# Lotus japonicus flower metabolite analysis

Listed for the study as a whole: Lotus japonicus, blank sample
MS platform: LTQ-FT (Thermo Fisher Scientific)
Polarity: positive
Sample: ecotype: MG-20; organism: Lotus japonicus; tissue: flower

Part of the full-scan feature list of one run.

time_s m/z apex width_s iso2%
2170 517.084 9.4e3 23 -
2170 989.286 7.9e3 12 -
2170 1089.270 4.1e3 8 -
2171 333.060 2.0e4 6 -
2172 1009.193 2.0e4 11 -
2173 1013.169 1.4e4 11 -
2173 1034.278 1.3e4 4 -
2173 495.071 7.4e3 9 -
2173 495.204 4.7e3 6 -
2174 990.315 4.6e3 8 -
2176 1006.244 1.1e4 7 -
2176 989.147 9.4e3 9 -
2177 495.091 8.7e3 12 -
2177 495.140 7.1e3 8 -
2177 495.163 4.9e3 12 -
2178 1338.395 1.8e4 7 -
2178 540.171 1.1e4 17 -
2178 989.321 5.7e3 17 -
2179 1043.137 1.8e4 15 -
2179 452.285 8.2e3 10 -
2179 857.242 7.0e3 8 -
2181 266.232 1.1e4 8 -
2182 859.277 5.6e3 7 -
2183 579.066 1.7e4 18 -
2183 249.205 1.6e4 8 -
2183 271.188 6.6e3 11 -
2184 1074.175 1.1e4 13 -
2184 495.211 3.7e3 5 -
2185 670.271 6.1e3 5 -
2186 1011.248 4.2e3 7 -
2187 249.205 1.8e4 9 -
2187 514.588 1.2e4 11 -
2187 266.232 1.2e4 11 -
2187 495.131 7.7e3 18 -
2187 495.055 2.9e3 6 -
2188 294.264 1.9e4 6 -
2189 1073.171 1.6e4 15 -
2189 989.299 4.5e3 8 -
2189 495.166 4.2e3 11 -
2190 495.148 5.5e3 11 -
2190 495.176 4.8e3 15 -
2191 762.142 1.2e4 11 -
2191 495.134 8.4e3 15 -
2191 495.058 6.2e3 8 -
2191 495.036 5.3e3 10 -
2191 495.160 3.8e3 11 -
2192 495.066 5.3e3 10 -
2192 495.031 4.7e3 15 -
2192 859.275 7.7e3 5 -
2192 989.273 4.9e3 6 -
2193 929.711 1.1e4 5 -
2193 495.092 9.0e3 11 -
2193 1014.209 8.4e3 6 -
2193 495.153 5.8e3 14 -
2194 354.170 1.0e4 6 -
2195 831.255 1.4e4 6 -
2195 850.229 7.5e3 5 -
2196 1363.311 1.4e4 7 -
2196 1342.389 1.2e4 6 -
2196 495.082 4.3e3 6 -
2197 869.201 1.2e4 9 -
2197 885.174 7.4e3 8 -
2197 517.085 6.3e3 8 -
2197 271.188 5.1e3 13 -
2198 1205.346 1.3e4 7 -
2198 449.178 7.7e3 8 -
2198 359.126 3.7e3 8 -
2199 673.291 1.2e4 7 -
2199 1047.378 1.1e4 6 -
2199 848.254 4.8e3 10 -
2200 711.238 1.7e4 9 -
2200 717.255 7.9e3 8 -
2200 319.139 7.0e3 10 -
2200 643.317 5.1e3 6 -
2201 800.261 1.3e4 10 -
2201 660.344 1.2e4 7 -
2202 786.280 5.4e3 6 -
2203 421.101 4.4e3 10 -
2204 295.267 4.7e3 15 -
2204 284.206 3.6e3 16 -
2204 416.123 3.3e3 7 -
2207 628.260 8.5e3 10 -
2207 300.201 3.4e3 10 -
2208 949.259 8.8e3 8 -
2208 476.288 5.0e3 7 -
2208 344.228 3.7e3 14 -
2209 674.247 2.8e3 9 -
2210 294.264 1.8e4 29 -
2210 609.181 1.3e4 7 -
2211 756.271 9.6e3 7 -
2211 252.217 4.7e3 23 -
2211 328.233 3.0e3 9 -
2213 581.150 7.9e3 14 -
2213 250.209 3.5e3 7 -
2213 540.243 3.4e3 8 -
2215 284.206 4.5e3 6 -
2216 670.234 9.4e3 8 -
2216 349.089 5.5e3 4 -
2217 327.107 1.4e4 7 -
2217 266.232 1.3e4 21 -
2218 927.252 9.5e3 4 -
2219 601.152 1.5e4 10 -
2220 786.303 6.3e3 5 -
2220 271.188 8.0e3 8 -
2221 830.190 1.2e4 7 -
2221 1351.823 9.9e3 15 -
2222 1046.273 1.8e4 15 -
2223 725.228 2.0e4 9 -
2223 433.105 4.7e3 6 -
2224 303.049 1.5e4 9 -
2224 579.327 4.4e3 6 -
2225 466.079 4.9e3 8 -
2225 579.110 4.5e3 7 -
2227 579.148 5.2e3 13 -
2227 465.143 4.2e3 7 -
2228 611.161 1.9e4 16 -
2229 510.160 9.7e3 23 -
2229 579.135 5.5e3 17 -
2229 465.194 3.9e3 6 -
2230 465.118 8.8e3 10 -
2230 579.274 3.1e3 9 -
2231 830.693 9.3e3 7 -
2231 465.065 7.0e3 17 -
2231 465.079 7.0e3 23 -
2232 1062.736 8.9e3 9 -
2232 487.075 5.0e3 10 -
2232 465.166 4.3e3 4 -
2233 1294.288 9.5e3 7 -
2233 465.071 5.7e3 30 -
2234 249.205 1.9e4 11 -
2234 468.110 8.7e3 25 -
2234 1067.256 7.4e3 6 -
2234 1043.322 5.5e3 13 -
2234 1237.254 1.3e4 5 -
2234 1005.705 1.2e4 7 -
2234 484.075 1.2e4 9 -
2234 465.053 4.9e3 9 -
2235 773.158 1.4e4 7 -
2237 953.153 6.6e3 6 -
2238 1185.330 8.0e3 6 -
2241 1410.824 1.1e4 13 -
2241 465.136 8.1e3 16 -
2241 465.076 7.1e3 33 -
2242 466.118 5.9e3 12 -
2244 667.298 2.0e4 10 -
2245 1413.774 1.3e4 8 -
2245 1181.723 1.1e4 8 -
2246 465.056 4.3e3 8 -
2247 932.205 9.7e3 23 -
2247 1393.350 7.4e3 7 -
2247 465.139 4.9e3 9 -
2248 465.146 5.2e3 18 -
2248 303.050 1.9e4 5 -
2248 931.170 5.3e3 20 -
2248 465.046 3.0e3 12 -
2249 484.076 1.9e4 8 -
2249 1412.272 1.5e4 13 -
2249 249.206 1.3e4 9 -
2249 1415.277 1.0e4 10 -
2249 271.187 9.3e3 11 -
2249 1447.221 8.3e3 8 -
2250 983.117 1.3e4 14 -
2250 974.256 6.2e3 12 -
2251 1013.150 1.4e4 9 -
2251 294.264 1.3e4 9 -
2251 1431.244 9.2e3 5 -
2251 488.088 8.4e3 19 -
2251 487.075 4.6e3 16 -
2252 717.128 6.8e3 5 -
2252 953.152 4.3e3 11 -
2256 249.206 1.7e4 31 -
2256 549.055 9.4e3 9 -
2256 900.409 6.0e3 8 -
2257 581.150 7.8e3 7 -
2258 616.354 1.9e4 8 -
2258 266.232 1.4e4 51 -
2258 612.323 1.0e4 8 -
2258 271.187 5.4e3 13 -
2258 252.216 5.2e3 11 -
2259 294.263 1.8e4 35 -
2259 590.260 6.6e3 9 -
2259 328.233 3.8e3 9 -
2261 281.065 4.5e3 4 -
2262 767.143 8.8e3 9 -
2262 1343.226 7.7e3 8 -
2262 298.090 7.2e3 12 -
2263 1063.165 1.1e4 7 -
2263 605.088 8.1e3 22 -
2263 799.079 3.1e3 6 -
2265 885.146 1.4e4 18 -
2265 391.284 3.4e3 8 -
2266 746.344 6.8e3 7 -
2266 895.070 3.9e3 9 -
2266 223.434 3.7e3 13 -
2266 1161.138 3.1e3 9 -
2267 860.155 1.8e4 9 -
2267 1159.133 1.0e4 12 -
2267 475.145 3.7e3 5 -
2268 1143.224 1.7e4 11 -
2268 1418.329 1.7e4 7 -
2268 1418.830 1.1e4 7 -
2268 1440.253 7.8e3 10 -
2268 881.135 7.2e3 28 -
2269 583.092 6.6e3 11 -
2270 281.065 1.5e4 12 -
2270 615.043 1.3e4 30 -
2270 1278.801 5.7e3 6 -
2270 1165.208 3.8e3 6 -
2270 863.135 3.1e3 15 -
2270 654.222 3.1e3 9 -
2271 1439.248 9.7e3 14 -
2271 655.242 8.9e3 12 -
2271 1278.297 7.6e3 8 -
2271 879.629 7.5e3 9 -
2271 1174.164 6.3e3 6 -
2271 742.292 6.3e3 7 -
2271 1019.157 5.2e3 5 -
2271 1160.136 4.9e3 16 -
2271 883.151 4.7e3 7 -
2272 659.194 7.1e3 11 -
2272 300.201 3.4e3 16 -
2273 440.068 9.6e3 19 -
2274 484.239 1.8e4 10 -
2274 1020.412 1.0e4 8 -
2274 619.203 6.9e3 7 -
2274 764.297 6.2e3 10 -
2274 391.284 3.2e3 17 -
2275 820.292 7.6e3 10 -
2276 543.184 1.5e4 8 -
2276 818.260 6.4e3 10 -
2276 934.297 3.9e3 5 -
2277 1098.345 1.0e4 14 -
2277 1119.265 7.9e3 9 -
2277 271.188 5.6e3 7 -
2277 855.178 4.4e3 7 -
2278 344.228 3.9e3 15 -
2279 823.241 1.7e4 11 -
2279 538.217 5.2e3 10 -
2279 223.436 4.3e3 10 -
2280 600.074 5.6e3 14 -
2281 901.109 4.7e3 20 -
2282 581.114 1.1e4 9 -
2283 599.071 1.8e4 33 -
2283 879.099 7.8e3 10 -
2283 1176.159 6.8e3 9 -
2284 720.628 1.2e4 8 -
2284 1181.170 8.8e3 24 -
2285 580.097 1.5e4 10 -
2285 860.155 5.3e3 10 -
2286 1139.271 7.7e3 7 -
2286 1165.211 6.5e3 6 -
2286 859.232 3.8e3 6 -
2287 584.109 1.5e4 13 -
2287 896.104 8.3e3 10 -
2287 863.229 7.5e3 11 -
2287 863.133 4.7e3 7 -
2288 842.251 1.8e4 12 -
2288 1138.362 1.6e4 10 -
2288 1439.343 1.1e4 9 47
2288 1175.256 7.5e3 9 -
2289 249.205 1.4e4 12 -
2289 266.232 1.3e4 10 -
2289 271.187 4.8e3 4 -
2290 437.144 1.4e4 8 -
2290 299.095 4.0e3 8 -
2290 580.144 3.5e3 11 -
2293 480.112 1.3e4 5 -
2293 781.159 1.1e4 6 -
2293 1337.345 4.7e3 9 -
2293 863.293 4.5e3 7 -
2294 813.095 1.0e4 7 -
2294 1275.236 2.0e4 7 -
2294 797.124 1.2e4 8 -
2294 1319.389 1.0e4 8 -
2294 496.145 6.0e3 8 -
2296 317.065 1.9e4 8 -
2296 524.176 1.1e4 10 -
2297 976.202 1.5e4 7 -
2297 1011.148 1.1e4 9 -
2298 498.092 1.8e4 8 -
2298 635.254 1.3e4 8 -
2298 479.097 5.2e3 10 -
2299 652.281 1.9e4 10 -
2299 1041.182 1.0e4 7 -
2299 974.304 5.5e3 5 -
2299 479.167 4.1e3 9 -
2300 479.063 2.8e3 9 -
2302 563.071 1.3e4 10 -
2302 271.187 5.3e3 15 -
2303 371.206 4.2e3 11 -
2304 294.263 2.0e4 39 -
2304 249.206 1.8e4 35 -
2304 610.307 5.1e3 6 -
2305 388.233 7.5e3 7 -
2307 828.291 1.7e4 11 -
2308 968.338 4.1e3 8 -
2309 1094.373 6.0e3 7 -
2309 252.216 5.0e3 7 -
2310 473.202 9.6e3 9 -
2310 508.218 8.3e3 8 -
2311 495.183 1.0e4 10 -
2311 1290.446 5.9e3 8 -
2311 685.197 4.2e3 6 -
2311 224.185 4.0e3 11 -
2311 344.228 3.5e3 8 -
2312 266.232 1.3e4 21 -
2312 271.187 6.3e3 21 -
2312 692.312 4.6e3 11 -
2313 579.171 3.3e3 7 -
2314 1251.492 5.2e3 11 -
2314 300.201 3.7e3 12 -
2315 594.218 1.2e4 10 -
2315 284.206 4.3e3 12 -
2318 705.244 8.7e3 7 -
2318 712.356 5.4e3 5 -
2319 1273.494 1.8e4 7 -
2320 266.232 1.2e4 9 -
2320 344.228 3.2e3 5 -
2321 1235.380 1.1e4 7 -
2321 390.248 9.4e3 6 -
2321 801.283 6.2e3 9 -
2321 284.206 5.1e3 5 -
2321 373.216 4.5e3 9 -
2322 996.442 1.6e4 7 -
2322 837.316 9.2e3 8 -
2322 1109.245 8.9e3 9 -
2322 1265.507 6.5e3 8 -
2322 625.244 4.6e3 6 -
2323 1131.395 9.6e3 6 -
2324 1093.231 4.8e3 7 -
2324 624.256 2.7e3 7 -
2325 1053.286 1.1e4 8 -
2326 333.059 1.3e4 8 -
2326 293.055 6.1e3 7 -
2326 252.216 5.6e3 11 -
2326 465.076 4.0e3 15 -
2327 946.190 1.5e4 9 -
2327 951.145 1.3e4 8 -
2327 880.473 1.1e4 8 -
2328 333.060 1.5e4 9 -
2328 716.124 1.5e4 7 -
2328 1000.328 1.4e4 6 -
2328 948.170 1.2e4 5 -
2328 466.112 8.0e3 9 -
2329 983.302 1.8e4 8 -
2329 1415.280 1.2e4 8 -
2329 488.088 9.1e3 17 -
2329 271.188 7.3e3 14 -
2329 487.075 5.4e3 14 -
2330 484.076 1.3e4 11 -
2330 1013.150 1.3e4 11 -
2330 519.208 9.1e3 11 -
2330 549.055 7.3e3 9 -
2331 294.263 1.6e4 5 -
2331 537.237 1.0e4 9 -
2333 551.103 1.3e4 10 -
2333 884.281 1.0e4 9 -
2334 294.263 2.0e4 23 -
2335 250.209 2.5e3 6 -
2336 1290.445 6.7e3 9 -
2336 252.216 3.4e3 5 -
2337 694.291 4.3e3 7 -
2338 284.206 4.7e3 10 -
2339 435.092 1.0e4 10 -
2341 266.232 1.4e4 24 -
2341 252.216 4.8e3 9 -
2341 271.188 4.4e3 11 -
2343 1129.397 8.4e3 7 -
2343 659.092 7.1e3 9 -
2344 768.368 1.2e4 8 -
2346 1145.409 8.5e3 8 -
2346 643.127 7.9e3 13 -
2346 969.160 5.2e3 6 -
2346 328.102 4.3e3 8 -
2346 479.095 4.0e3 7 -
2347 977.366 2.0e4 8 -
2347 1137.204 1.8e4 8 -
2347 789.186 1.7e4 5 -
2347 974.218 8.8e3 9 -
2347 501.090 6.0e3 8 -
2347 271.187 5.7e3 14 -
2347 249.205 1.3e4 8 -
2347 979.174 1.3e4 6 -
2347 827.134 1.2e4 10 -
2347 843.105 9.2e3 8 -
2348 1305.247 1.9e4 7 -
2348 689.279 1.3e4 7 -
2348 317.065 1.2e4 10 -
2349 958.232 1.3e4 8 -
2349 1116.330 1.2e4 9 -
2349 1116.284 1.1e4 9 -
2349 948.240 6.5e3 9 -
2349 979.363 6.2e3 6 -
2350 393.115 7.6e3 8 -
2352 944.210 1.3e4 7 -
2352 836.234 4.3e3 5 -
2353 927.217 1.7e4 7 -
2353 388.154 1.2e4 10 -
2354 451.111 1.2e4 8 -
2355 287.054 1.3e4 8 -
